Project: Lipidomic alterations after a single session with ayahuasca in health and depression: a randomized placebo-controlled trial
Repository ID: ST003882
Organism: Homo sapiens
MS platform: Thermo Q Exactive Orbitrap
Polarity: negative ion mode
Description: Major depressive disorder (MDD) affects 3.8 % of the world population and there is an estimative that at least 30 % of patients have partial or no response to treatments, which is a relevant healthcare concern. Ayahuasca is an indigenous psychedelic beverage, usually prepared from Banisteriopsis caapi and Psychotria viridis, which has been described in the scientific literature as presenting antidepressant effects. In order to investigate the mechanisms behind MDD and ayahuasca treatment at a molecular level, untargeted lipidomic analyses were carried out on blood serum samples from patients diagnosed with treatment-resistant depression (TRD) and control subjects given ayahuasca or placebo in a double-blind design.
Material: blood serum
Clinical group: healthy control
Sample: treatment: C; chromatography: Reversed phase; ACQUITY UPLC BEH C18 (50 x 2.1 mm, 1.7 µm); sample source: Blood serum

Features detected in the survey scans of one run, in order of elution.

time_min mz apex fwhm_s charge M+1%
0.92 141.0112 5.1e5 8 - -
0.92 140.9715 2.4e5 11 - -
0.92 291.0075 1.7e5 25 - -
0.92 181.0094 1.6e5 26 - -
0.92 556.8564 1.4e5 21 - -
0.93 131.0350 2.2e5 6 - -
0.93 340.1247 1.4e5 4 - -
0.93 400.1458 1.2e5 5 - -
0.93 172.9498 9.1e4 19 - -
0.93 373.0103 8.9e4 27 - -
0.93 388.0294 8.3e4 13 - -
0.94 101.0244 5.2e5 5 - -
0.94 143.0348 5.2e5 4 - -
0.94 149.0454 1.6e5 4 - -
0.94 321.0799 1.5e5 5 - -
0.94 440.9488 1.1e5 27 - -
0.94 225.0618 9.3e4 5 - -
0.95 223.0822 4.6e5 5 - -
0.95 141.0114 4.3e5 16 - -
0.95 279.0388 2.4e5 4 - -
0.95 243.0620 2.2e5 6 - -
0.95 306.0578 2.1e5 4 - -
0.95 144.1109 2.0e5 13 - -
0.95 263.0180 1.2e5 4 - -
0.95 163.0612 1.2e5 10 - -
0.95 293.0489 9.1e4 4 - -
0.97 274.9717 4.6e5 66 - -
0.97 265.1479 4.6e5 5 1 14
0.97 199.0379 2.0e5 5 - -
0.97 496.8898 1.8e5 23 - -
0.97 277.1808 1.5e5 4 - -
0.97 597.2550 1.2e5 4 - -
0.97 206.0103 8.4e4 4 - -
0.97 818.5843 8.0e4 10 - -
0.97 195.0869 7.7e4 5 - -
0.98 418.9669 1.9e5 30 - -
0.98 306.0265 1.9e5 26 - -
0.98 221.0667 1.8e5 7 - -
0.98 169.1234 1.5e5 7 - -
0.98 208.9849 1.3e5 4 - -
